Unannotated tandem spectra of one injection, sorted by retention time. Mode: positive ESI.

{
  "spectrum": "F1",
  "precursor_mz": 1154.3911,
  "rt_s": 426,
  "ms2": {"184.074": 6,"601.519": 3,"725.502": 6,"762.601": 97,"763.591": 2,"763.615": 3,"784.583": 100,"785.583": 3,"1154.388": 61}
}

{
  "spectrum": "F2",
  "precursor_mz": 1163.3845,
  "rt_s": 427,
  "ms2": {"59.062": 1,"492.342": 2,"610.587": 15,"611.592": 14,"762.603": 3,"763.607": 1,"782.075": 1,"782.576": 1,"784.578": 1,"785.588": 1,"800.546": 1,"1159.620": 1,"1163.375": 100}
}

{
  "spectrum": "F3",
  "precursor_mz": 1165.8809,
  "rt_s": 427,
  "ms2": {"579.536": 2,"601.520": 2,"725.507": 7,"726.509": 4,"784.582": 83,"785.586": 34,"1165.884": 100}
}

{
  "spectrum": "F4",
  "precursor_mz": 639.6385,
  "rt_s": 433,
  "ms2": {"88.113": 59,"264.269": 15,"282.278": 1,"516.513": 4,"534.527": 34,"552.542": 13,"639.642": 100}
}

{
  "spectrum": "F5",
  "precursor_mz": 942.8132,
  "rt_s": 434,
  "ms2": {"264.269": 11,"516.511": 5,"534.524": 100,"552.535": 42}
}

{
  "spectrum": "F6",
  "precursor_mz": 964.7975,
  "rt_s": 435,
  "ms2": {"413.265": 18,"574.517": 100,"964.790": 46}
}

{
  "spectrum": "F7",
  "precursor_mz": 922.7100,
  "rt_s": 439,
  "ms2": {"143.015": 7,"149.023": 2,"329.215": 23,"391.283": 9,"515.413": 100,"532.440": 60,"758.481": 3,"758.511": 6,"764.525": 4,"862.520": 2,"922.700": 5}
}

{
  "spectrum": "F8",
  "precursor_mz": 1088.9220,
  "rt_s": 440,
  "ms2": {"537.395": 100,"574.518": 20,"1088.926": 46}
}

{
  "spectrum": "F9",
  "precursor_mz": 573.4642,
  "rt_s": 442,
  "ms2": {"59.063": 34,"155.143": 1,"355.285": 3,"356.288": 4,"383.316": 7,"384.318": 13,"411.343": 2,"412.350": 6,"573.468": 100}
}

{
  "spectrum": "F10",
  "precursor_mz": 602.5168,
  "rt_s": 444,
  "ms2": {"88.078": 3,"88.113": 88,"212.120": 2,"217.126": 3,"329.261": 2,"483.368": 2,"602.517": 100}
}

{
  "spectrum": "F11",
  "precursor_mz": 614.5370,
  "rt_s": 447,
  "ms2": {"83.086": 3,"88.113": 45,"88.126": 8,"100.116": 14,"133.103": 5,"224.954": 12,"252.982": 13,"266.996": 21,"268.978": 4,"281.012": 94,"295.036": 22,"297.012": 32,"299.021": 11,"309.087": 15,"311.022": 6,"313.047": 20,"327.053": 8,"415.248": 7,"453.388": 18,"521.262": 13,"549.325": 53,"551.310": 25,"554.172": 5,"563.320": 16,"563.345": 100,"563.388": 14,"579.374": 62,"579.522": 8,"579.537": 6,"581.349": 12,"597.341": 8,"597.372": 23,"597.393": 48,"597.440": 6,"597.466": 3,"614.531": 46}
}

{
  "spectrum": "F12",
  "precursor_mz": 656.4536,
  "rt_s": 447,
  "ms2": {"155.142": 3,"266.171": 9,"268.975": 6,"281.012": 29,"297.012": 19,"299.026": 12,"309.044": 79,"325.041": 23,"327.055": 52,"337.075": 8,"337.094": 3,"351.138": 6,"355.089": 12,"383.309": 5,"495.434": 4,"507.340": 3,"522.384": 6,"549.299": 12,"560.234": 4,"579.326": 4,"579.340": 20,"579.514": 6,"591.368": 100,"591.413": 5,"597.371": 18,"609.384": 12,"621.417": 50,"638.431": 8,"639.418": 17,"639.444": 45,"656.461": 38}
}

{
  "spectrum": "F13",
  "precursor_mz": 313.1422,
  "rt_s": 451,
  "ms2": {"59.065": 3,"65.042": 4,"91.056": 98,"98.977": 5,"121.031": 5,"149.024": 100,"154.948": 2,"205.085": 25,"239.068": 7,"266.997": 2,"271.939": 12,"289.953": 8,"296.194": 4,"296.223": 7,"313.144": 28}
}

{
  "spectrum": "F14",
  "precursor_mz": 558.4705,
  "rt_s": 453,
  "ms2": {"57.071": 5,"59.064": 28,"60.066": 6,"71.085": 5,"88.113": 100,"123.115": 15,"141.127": 4,"151.097": 5,"155.141": 7,"169.121": 6,"285.244": 5,"313.273": 4,"327.260": 5,"341.277": 14,"355.284": 56,"369.266": 52,"369.302": 26,"372.247": 4,"383.319": 58,"387.226": 6,"397.293": 48,"397.333": 13,"413.256": 8,"414.280": 11,"432.969": 6,"434.956": 11,"444.984": 9,"460.938": 6,"462.982": 12,"475.029": 11,"481.032": 5,"497.926": 20,"523.397": 5,"523.470": 35,"541.407": 53,"541.429": 5}
}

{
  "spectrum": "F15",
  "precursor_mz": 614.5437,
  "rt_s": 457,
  "ms2": {"88.113": 94,"100.113": 17,"221.084": 10,"223.080": 31,"268.976": 14,"268.997": 14,"270.999": 11,"281.015": 41,"282.043": 19,"285.009": 12,"299.030": 23,"309.053": 9,"327.205": 26,"355.068": 38,"355.282": 22,"356.078": 10,"357.069": 100,"358.063": 16,"358.074": 16,"359.071": 69,"383.330": 10,"402.991": 10,"404.982": 17,"425.372": 21,"453.384": 11,"453.408": 11,"518.315": 8,"535.303": 32,"549.335": 58,"551.310": 33,"563.343": 40,"563.371": 19,"579.380": 71,"579.522": 13,"597.379": 68,"597.412": 14}
}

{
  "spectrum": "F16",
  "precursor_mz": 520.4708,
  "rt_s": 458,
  "ms2": {"87.060": 3,"102.131": 8,"107.045": 6,"107.054": 4,"129.108": 7,"149.061": 28,"167.069": 10,"177.107": 8,"203.147": 6,"205.121": 6,"272.995": 13,"309.278": 7,"329.256": 14,"391.320": 100,"414.271": 32,"447.386": 48,"503.297": 26,"503.313": 9,"503.457": 13,"520.477": 81}
}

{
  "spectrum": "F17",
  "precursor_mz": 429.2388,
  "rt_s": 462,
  "ms2": {"59.064": 1,"88.112": 4,"88.121": 4,"103.135": 1,"180.975": 1,"260.978": 5,"275.012": 1,"291.178": 3,"295.197": 5,"299.026": 5,"306.937": 4,"314.840": 10,"322.891": 3,"324.927": 4,"326.991": 4,"328.083": 6,"341.016": 7,"341.025": 4,"346.956": 1,"348.887": 3,"368.845": 1,"368.889": 2,"368.920": 12,"387.067": 6,"415.936": 6,"429.239": 100}
}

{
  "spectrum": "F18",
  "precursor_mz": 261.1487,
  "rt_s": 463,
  "ms2": {"59.065": 4,"98.976": 100,"99.978": 48,"140.002": 33,"141.007": 49,"142.037": 15,"158.989": 9,"159.000": 31,"159.034": 36,"159.970": 9,"160.004": 36,"160.034": 15,"178.012": 19,"201.021": 3,"219.906": 7,"220.081": 14}
}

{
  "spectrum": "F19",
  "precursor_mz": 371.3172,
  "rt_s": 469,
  "ms2": {"59.062": 37,"129.054": 2,"133.095": 2,"147.065": 7,"164.956": 6,"166.952": 29,"184.957": 10,"194.962": 13,"214.982": 6,"266.977": 13,"268.979": 100,"271.940": 4,"288.913": 5,"354.337": 8}
}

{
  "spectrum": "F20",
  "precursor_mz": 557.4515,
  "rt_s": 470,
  "ms2": {"59.062": 31,"167.079": 8,"371.231": 9,"413.261": 26,"557.450": 100}
}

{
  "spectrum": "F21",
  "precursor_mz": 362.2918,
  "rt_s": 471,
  "ms2": {"57.074": 10,"109.099": 2,"127.111": 11,"145.124": 3,"201.148": 65,"241.982": 3,"327.188": 4,"327.253": 100,"327.293": 3}
}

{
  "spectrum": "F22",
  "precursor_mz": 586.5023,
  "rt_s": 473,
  "ms2": {"57.070": 2,"59.062": 7,"88.113": 94,"89.060": 2,"239.236": 2,"243.228": 3,"313.272": 59,"327.254": 15,"397.323": 8,"413.267": 9,"425.324": 3,"425.364": 18,"551.501": 61,"551.534": 6,"569.353": 4,"569.413": 21,"586.498": 100}
}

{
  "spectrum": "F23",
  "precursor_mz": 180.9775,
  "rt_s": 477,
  "ms2": {"54.984": 18,"56.960": 5,"56.966": 4,"78.952": 5,"79.955": 3,"97.957": 19,"98.976": 100,"116.991": 18,"121.958": 15,"122.940": 11,"139.964": 12,"139.977": 4,"139.998": 8}
}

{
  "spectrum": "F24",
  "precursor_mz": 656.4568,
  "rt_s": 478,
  "ms2": {"281.011": 9,"297.012": 6,"299.035": 4,"309.047": 51,"325.043": 6,"327.054": 17,"337.085": 16,"355.100": 4,"355.290": 4,"383.312": 3,"549.289": 37,"579.187": 3,"579.322": 5,"579.343": 25,"591.368": 100,"592.152": 3,"609.390": 15,"621.421": 16,"639.404": 10,"639.429": 19,"656.452": 34}
}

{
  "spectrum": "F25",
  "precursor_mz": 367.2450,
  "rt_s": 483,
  "ms2": {"88.112": 2,"89.115": 1,"89.122": 1,"157.967": 1,"180.975": 4,"181.017": 1,"196.930": 1,"201.051": 4,"220.975": 12,"263.010": 6,"265.991": 1,"279.096": 3,"280.096": 20,"280.126": 2,"306.926": 3,"307.046": 4,"307.097": 2,"325.022": 3,"341.027": 2,"350.176": 2,"350.296": 3,"367.246": 100}
}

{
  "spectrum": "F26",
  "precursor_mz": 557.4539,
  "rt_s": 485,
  "ms2": {"59.062": 34,"496.952": 5,"496.982": 21,"557.452": 100}
}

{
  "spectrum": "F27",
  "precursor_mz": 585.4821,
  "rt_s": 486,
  "ms2": {"59.061": 38,"585.482": 100}
}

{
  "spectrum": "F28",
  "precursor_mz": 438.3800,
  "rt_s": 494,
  "ms2": {"89.061": 20,"133.088": 10,"155.032": 2,"171.923": 10,"173.034": 10,"173.048": 5,"229.959": 6,"239.149": 38,"239.163": 6,"256.962": 9,"257.968": 12,"274.966": 29,"397.290": 100,"403.245": 12,"421.349": 26,"421.368": 24}
}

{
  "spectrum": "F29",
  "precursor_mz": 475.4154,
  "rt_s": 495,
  "ms2": {"57.076": 7,"71.085": 4,"85.104": 5,"107.050": 72,"121.063": 11,"127.111": 4,"147.077": 2,"149.059": 100,"163.111": 29,"167.070": 53,"167.091": 2,"201.146": 4,"205.123": 7,"234.891": 5,"251.044": 6,"295.195": 10,"314.197": 13,"314.216": 4,"314.238": 5,"314.277": 3,"328.254": 3,"355.076": 10,"363.176": 5,"414.952": 7,"419.228": 7,"419.250": 4,"419.350": 83,"440.372": 19,"475.416": 51}
}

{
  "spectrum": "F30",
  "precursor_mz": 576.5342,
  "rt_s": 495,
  "ms2": {"59.061": 1,"102.131": 6,"413.263": 14,"415.342": 5,"494.354": 12,"559.405": 2,"559.564": 4,"576.527": 100}
}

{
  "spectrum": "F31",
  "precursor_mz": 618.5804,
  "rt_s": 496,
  "ms2": {"88.075": 9,"88.114": 100,"228.269": 8,"413.255": 2,"618.574": 61}
}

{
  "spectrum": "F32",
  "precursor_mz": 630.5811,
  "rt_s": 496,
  "ms2": {"55.054": 1,"100.112": 25,"109.104": 1,"133.088": 1,"223.068": 1,"287.258": 1,"317.147": 1,"327.253": 1,"356.283": 2,"371.107": 2,"384.323": 1,"385.324": 3,"411.352": 6,"412.349": 8,"412.371": 6,"413.347": 4,"413.368": 1,"413.387": 7,"439.376": 6,"440.373": 5,"440.398": 2,"441.386": 2,"441.401": 2,"467.424": 3,"469.418": 7,"570.323": 1,"613.444": 8,"630.576": 100}
}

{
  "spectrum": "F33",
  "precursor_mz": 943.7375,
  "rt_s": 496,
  "ms2": {"413.263": 100,"553.457": 26,"943.728": 38}
}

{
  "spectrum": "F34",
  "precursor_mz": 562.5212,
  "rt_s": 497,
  "ms2": {"59.063": 3,"88.114": 57,"149.023": 8,"149.095": 16,"149.132": 12,"250.172": 21,"256.960": 5,"283.182": 17,"355.287": 19,"357.296": 19,"359.159": 59,"414.258": 27,"441.980": 7,"465.377": 96,"482.409": 80,"521.385": 100,"545.354": 46,"545.376": 41,"545.442": 15,"545.531": 15,"553.835": 8}
}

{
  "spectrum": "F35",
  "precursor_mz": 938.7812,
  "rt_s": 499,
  "ms2": {"113.132": 4,"149.023": 12,"167.031": 6,"261.149": 5,"279.157": 9,"391.285": 100,"408.313": 5,"419.352": 18,"475.415": 41,"531.406": 2,"531.416": 2,"531.466": 2,"531.487": 4,"548.502": 58,"938.771": 8}
}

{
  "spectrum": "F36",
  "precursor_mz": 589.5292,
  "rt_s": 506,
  "ms2": {"59.063": 34,"199.124": 2,"199.131": 1,"413.268": 2,"470.348": 2,"571.558": 2,"572.481": 9,"589.527": 100}
}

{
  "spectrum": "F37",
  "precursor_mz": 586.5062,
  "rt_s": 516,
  "ms2": {"59.063": 4,"88.113": 65,"313.283": 2,"327.252": 7,"383.314": 4,"397.294": 4,"397.340": 2,"411.352": 2,"413.265": 8,"425.363": 15,"551.501": 6,"569.425": 9,"586.499": 100}
}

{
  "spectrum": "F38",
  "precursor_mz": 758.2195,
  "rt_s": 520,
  "ms2": {"147.065": 1,"149.044": 1,"207.032": 1,"221.084": 3,"225.042": 1,"267.000": 1,"281.052": 14,"295.102": 1,"299.062": 3,"326.966": 1,"341.019": 7,"355.071": 5,"359.029": 1,"369.122": 1,"415.037": 6,"429.090": 9,"475.004": 1,"503.109": 13,"755.792": 1,"758.222": 100}
}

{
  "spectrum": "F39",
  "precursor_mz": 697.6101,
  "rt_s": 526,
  "ms2": {"59.063": 17,"102.128": 1,"133.088": 1,"230.177": 1,"263.018": 2,"307.194": 1,"391.279": 1,"413.272": 3,"414.287": 1,"415.264": 1,"512.229": 1,"539.390": 1,"583.438": 4,"593.199": 1,"600.468": 7,"600.489": 1,"619.165": 1,"619.339": 1,"619.774": 1,"637.045": 1,"637.168": 4,"637.205": 1,"637.314": 2,"637.354": 7,"637.558": 1,"653.693": 2,"680.409": 6,"680.497": 1,"693.474": 1,"695.373": 1,"697.608": 100}
}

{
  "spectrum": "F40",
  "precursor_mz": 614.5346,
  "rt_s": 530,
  "ms2": {"88.114": 49,"100.113": 5,"133.086": 5,"177.115": 4,"252.981": 4,"266.998": 8,"270.995": 6,"281.016": 20,"282.999": 6,"295.033": 8,"299.026": 4,"309.049": 7,"313.042": 4,"313.271": 9,"327.249": 5,"341.307": 13,"355.283": 10,"413.276": 4,"425.373": 4,"453.360": 6,"453.395": 15,"459.011": 6,"489.056": 10,"519.100": 6,"521.256": 4,"535.282": 4,"549.323": 8,"563.340": 25,"567.324": 5,"579.374": 27,"579.536": 70,"581.355": 7,"596.404": 5,"597.384": 24,"597.464": 8,"614.534": 100}
}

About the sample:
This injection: method: positive mode; run type: standard; material: lipid standards
Title: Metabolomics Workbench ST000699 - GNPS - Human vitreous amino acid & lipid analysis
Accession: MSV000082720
